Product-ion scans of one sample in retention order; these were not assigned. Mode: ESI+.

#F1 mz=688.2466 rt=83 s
strong (>30%): 630.191
medium (5-30%): 628.197 688.246

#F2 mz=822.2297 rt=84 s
strong (>30%): 628.197 822.226
medium (5-30%): 630.199

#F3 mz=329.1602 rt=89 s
strong (>30%): 59.062 59.070 98.984 148.887 157.010 171.080 186.112 187.110 226.259 232.989 293.003 312.158 312.303
medium (5-30%): 98.992 131.087 146.871 183.107 213.128 270.151 311.188

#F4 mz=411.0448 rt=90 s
strong (>30%): 217.017
medium (5-30%): 59.064 411.045
weak (<5%): 84.083 149.023 394.228

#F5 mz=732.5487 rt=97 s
strong (>30%): 614.178 732.544
medium (5-30%): 672.239 715.511 715.529
weak (<5%): 184.071 555.161 670.793 672.202 674.206 715.006

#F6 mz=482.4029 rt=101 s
strong (>30%): 465.377 482.406
medium (5-30%): 133.086 177.111 195.037 283.176 339.284 340.293 341.268 341.295
weak (<5%): 89.060

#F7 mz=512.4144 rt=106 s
strong (>30%): 184.074 185.077 186.078 495.390 512.417
medium (5-30%): 89.062 133.085 258.113 407.339 452.172 452.229 480.342 494.353
weak (<5%): 177.115 503.861

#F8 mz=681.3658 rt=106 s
strong (>30%): 427.016 538.221 621.041 621.195 623.309 664.457 681.365
medium (5-30%): 184.075 232.981 425.138 435.123 453.137 496.267 552.346 599.173 603.027 605.161 607.419 608.395 619.188 621.165 623.355 663.166 663.192
weak (<5%): 450.987 495.270

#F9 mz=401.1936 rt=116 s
strong (>30%): 401.196
medium (5-30%): 319.195 341.095
weak (<5%): 59.063 59.070 194.926 195.036 198.963 232.983 280.932 289.069 296.967 296.988 301.139 318.138 319.223 341.006 343.291 360.221 371.675 372.172 383.327 384.314

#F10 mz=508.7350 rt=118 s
strong (>30%): 448.992 449.009 478.819
medium (5-30%): 100.114 116.972 184.072 195.039 212.975 272.977 381.821 386.921 387.919 431.204 446.952 450.978
weak (<5%): 429.910

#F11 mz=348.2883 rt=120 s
strong (>30%): 307.196 313.274 331.284 348.290
medium (5-30%): 59.063 61.032 119.086 121.051 161.071 163.073 195.038 205.058 211.081 239.231 265.127 306.182 306.214 307.002 307.976 325.210 331.258
weak (<5%): 149.136 151.059 179.083 289.196 313.212 313.240

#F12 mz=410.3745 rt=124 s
strong (>30%): 59.064 410.374
medium (5-30%): 149.024 369.210 393.225
weak (<5%): 217.018

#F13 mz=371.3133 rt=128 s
strong (>30%): 116.968 195.036 329.009
medium (5-30%): 59.064 129.056 134.977 184.855 266.999 268.951 293.002 310.997 336.329 355.067
weak (<5%): 353.047

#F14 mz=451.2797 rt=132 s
strong (>30%): 59.063 195.035 451.282
medium (5-30%): 116.968 217.016 257.164 295.193 306.876 310.170 327.968 384.077 390.973 391.170 410.255 416.269
weak (<5%): 197.054 296.194 301.210 308.161 313.986 348.879 348.926 369.161 369.210 391.308 393.177 393.251 393.301

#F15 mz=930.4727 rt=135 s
strong (>30%): 616.176
medium (5-30%): 674.230 930.475

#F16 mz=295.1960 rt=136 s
strong (>30%): 116.968 195.036 237.083 295.195
medium (5-30%): 101.108 134.978
weak (<5%): 59.062

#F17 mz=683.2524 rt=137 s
strong (>30%): 427.011 623.195 683.258
medium (5-30%): 195.033 324.907 381.179 445.027 452.974 486.972 488.959 506.177 579.193 619.170 621.820 623.041 623.159 623.293 623.321 623.416 639.069 648.503
weak (<5%): 579.771 629.001

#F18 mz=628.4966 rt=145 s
strong (>30%): 628.500
medium (5-30%): 515.241 587.490 611.473
weak (<5%): 89.061 133.087 177.112 197.227 221.139 268.299 305.234 329.301 346.063 406.302 415.256 479.388 487.668 496.673 516.284 518.282 523.426 525.241 568.181 569.188 570.169 570.344 587.310 611.372

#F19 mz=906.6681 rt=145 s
strong (>30%): 906.675
weak (<5%): 59.052 147.097 235.159 285.279 604.534 605.545 605.568 606.547 607.563 623.190 624.184 624.249 624.280 625.054 626.517 821.392 844.403 846.363 846.458 846.490 846.502 846.533 847.256 862.456 862.496 888.549 889.643

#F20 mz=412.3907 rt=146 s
strong (>30%): 59.063 217.017 218.022 371.225 376.316 412.388
medium (5-30%): 87.054 149.023 218.140 218.161 232.984 293.004 321.210 331.346 367.264 371.158 371.198 377.196 395.261 395.389
weak (<5%): 117.090

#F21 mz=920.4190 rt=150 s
strong (>30%): 638.163 920.417
medium (5-30%): 577.976 656.171
weak (<5%): 593.166 594.159 858.217 867.507 917.786

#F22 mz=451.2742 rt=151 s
strong (>30%): 59.064 195.036 309.210 390.972 391.210
medium (5-30%): 84.083 116.969 217.019 232.984 237.080 239.106 251.047 257.163 267.153 304.864 306.874 310.182 319.200 323.216 330.995 350.209 368.200 369.227 391.252 393.226 409.217 410.227 434.214

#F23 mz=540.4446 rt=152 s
strong (>30%): 480.204 523.418 540.445
medium (5-30%): 133.086 195.034 327.202 341.305 478.222
weak (<5%): 89.062 177.112 258.107 265.168 285.279 321.210 329.309 403.003 435.367 437.187 438.181 478.187 479.183 479.211 480.162 496.984 498.216 508.365 523.299

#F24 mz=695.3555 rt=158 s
strong (>30%): 580.537 695.358
medium (5-30%): 59.064
weak (<5%): 617.178 635.159 635.187 645.445 651.219 654.119 654.130 693.133

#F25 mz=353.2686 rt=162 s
strong (>30%): 353.267
medium (5-30%): 148.889 232.983 293.005
weak (<5%): 84.082 127.087 146.874 190.899 195.035 198.124 210.081 226.159 250.995 270.105 293.208 294.009 311.015 311.155

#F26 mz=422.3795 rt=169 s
strong (>30%): 319.284 321.210 405.357 422.378
medium (5-30%): 57.074 59.063 85.103 89.062 127.111 133.085 149.023 151.097 195.035 251.044 301.273 327.041 339.170 373.271 380.224 380.244 381.223 387.277 387.324 387.346 404.270 405.145 405.216 405.262

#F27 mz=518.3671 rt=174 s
strong (>30%): 159.064 381.300 483.364
medium (5-30%): 59.063 195.037 197.058 227.123 245.130 268.979 270.996 288.998 321.199 324.225 355.319 373.097 380.865 414.853 414.988 421.354 435.219 441.298 441.324 456.859 458.150 458.244 470.240 483.337 501.379

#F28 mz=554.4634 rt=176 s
strong (>30%): 355.070 371.102
medium (5-30%): 207.032 223.063 266.999 281.051 297.082 537.151 554.463
weak (<5%): 519.138

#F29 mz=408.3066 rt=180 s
strong (>30%): 149.024 221.175 250.177 266.172 408.309
medium (5-30%): 81.020 116.971 150.089 164.104 165.019 166.021 167.036 178.121 192.137 195.037 214.159 248.156 249.169 251.049 325.189 350.221 362.303 367.162 373.304 391.211 391.284 391.342 406.292

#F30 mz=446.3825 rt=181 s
strong (>30%): 165.090 428.360 429.319 429.367 446.381
medium (5-30%): 59.060 59.073 149.103 164.078 166.097 195.034 196.038 204.110 205.119 206.121 318.250 346.280 363.167 386.109 405.227 405.315 411.313
weak (<5%): 95.091 188.086 195.051 217.016 217.109

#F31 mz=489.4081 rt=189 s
strong (>30%): 309.210 323.230 429.284 489.405
medium (5-30%): 59.064 195.036 221.096 237.084 308.245 309.260 314.287 327.287 328.220 369.262 407.250 429.362 454.362
weak (<5%): 116.967 295.193 295.231 309.235 314.267 367.271 406.246 429.206 448.300 472.290 472.347

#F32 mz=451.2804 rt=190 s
strong (>30%): 451.281
medium (5-30%): 59.064 116.968 151.075 195.035 217.028 306.873 309.247 331.221 351.130 390.977 410.227
weak (<5%): 149.022 192.111 251.043 369.293 389.297

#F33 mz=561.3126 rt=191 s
strong (>30%): 217.017 561.318
medium (5-30%): 367.282 501.281

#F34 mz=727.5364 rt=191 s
strong (>30%): 667.522 727.527
medium (5-30%): 309.213 323.220 383.257 441.982 443.269 607.503
weak (<5%): 382.954

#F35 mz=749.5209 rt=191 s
strong (>30%): 689.496 749.526
medium (5-30%): 405.227 464.966 465.249 615.459 629.482 663.471 664.449 705.501 708.456
weak (<5%): 631.185 654.143 664.468 672.138 675.478 689.440

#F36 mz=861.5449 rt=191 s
strong (>30%): 503.242 577.273 861.548
medium (5-30%): 325.027 517.248 517.266 577.299 801.374
weak (<5%): 765.485 801.396

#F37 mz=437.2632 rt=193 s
strong (>30%): 59.064 195.034 437.264
medium (5-30%): 116.968 149.021 150.028 201.044 232.979 243.123 256.960 295.195 296.157 323.226 351.100 353.223 354.196 376.946 376.995 377.062 377.116 377.195 393.037 395.192 419.350 420.221 420.243 420.381
weak (<5%): 167.036

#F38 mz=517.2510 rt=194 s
strong (>30%): 517.254
medium (5-30%): 59.066 195.036 232.981 280.173 323.183 323.222 394.999 434.249 456.942 456.999 457.169 457.288 473.010 500.311
weak (<5%): 220.105 250.990 323.147 331.136 351.177 374.996 394.910 413.157 434.270 443.154 457.040 457.189 500.353

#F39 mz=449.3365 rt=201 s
strong (>30%): 59.063 449.336
weak (<5%): 195.035

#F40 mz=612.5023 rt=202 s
strong (>30%): 612.502
medium (5-30%): 487.050 577.513 595.474
weak (<5%): 89.062 133.086 177.112 195.036 223.161 243.163 265.217 283.041 283.222 313.317 335.257 371.221 423.213 428.975 449.000 457.010 490.765 499.089 508.281 508.914 517.119 550.855 594.401 610.568

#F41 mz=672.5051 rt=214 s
strong (>30%): 399.237 467.371 614.180 637.467
medium (5-30%): 171.100 227.127 381.228 483.365 555.174 559.067 655.487 655.531 670.427
weak (<5%): 103.076 109.104 518.996 589.101 631.156

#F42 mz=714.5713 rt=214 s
strong (>30%): 714.571
medium (5-30%): 654.128 655.125
weak (<5%): 59.065 509.381 536.998 547.031 590.644 595.113 599.492 614.176 616.176 617.191 652.752 652.813 652.850 654.251 654.774 654.818 655.165 670.815 670.902 672.123 672.158 673.137 679.487 696.887 712.329

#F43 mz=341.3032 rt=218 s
strong (>30%): 341.304
medium (5-30%): 152.063 214.954 229.038 258.970 281.242 299.133
weak (<5%): 59.061 59.067 81.073 84.082 102.093 117.019 165.066 175.018 182.079 197.130 198.132 198.149 228.100 259.063 265.060 265.087 281.051 282.126 283.176 324.219 324.293

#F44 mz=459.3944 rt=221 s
strong (>30%): 59.064 459.391
medium (5-30%): 121.101 177.126 195.040 216.142 265.164 265.185 291.074 295.201 316.180 332.197 403.227 403.267 417.247 423.367 441.319 442.324 442.371
weak (<5%): 84.086 140.120 251.111 338.961 376.290 441.268 441.304 442.344

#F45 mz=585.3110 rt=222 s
strong (>30%): 195.035
medium (5-30%): 116.968 585.311

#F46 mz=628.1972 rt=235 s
strong (>30%): 355.069 371.101 628.193
medium (5-30%): 207.030 223.063 237.085 266.999 281.051 297.083 341.019 383.242 429.090 439.341 445.120 446.971 460.959 593.156 611.167
weak (<5%): 453.354

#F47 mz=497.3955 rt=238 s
strong (>30%): 497.399
medium (5-30%): 59.064 415.269
weak (<5%): 69.048 165.091 184.070 195.045 221.114 303.148 325.103 374.853 382.337 411.216 413.264 419.357 420.375 429.367 435.787 439.232 447.406 453.255 456.292 462.373 479.196 479.328 480.382 495.827

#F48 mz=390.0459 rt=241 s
strong (>30%): 116.968 195.035 196.039
medium (5-30%): 117.972 149.023 167.032 311.294 372.058 373.331
weak (<5%): 134.979

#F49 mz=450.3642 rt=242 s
strong (>30%): 59.064
medium (5-30%): 60.066 60.084 256.165 391.283
weak (<5%): 149.023 195.038

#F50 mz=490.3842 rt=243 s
strong (>30%): 59.064 100.113 317.112
medium (5-30%): 149.023 205.989 318.108 473.342
weak (<5%): 59.073 116.966

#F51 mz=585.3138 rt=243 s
strong (>30%): 195.036
medium (5-30%): 116.969 585.310

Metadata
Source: Homo sapiens
Material: white subcutaneous adipose tissue
Method: QTOF positive mode
Title: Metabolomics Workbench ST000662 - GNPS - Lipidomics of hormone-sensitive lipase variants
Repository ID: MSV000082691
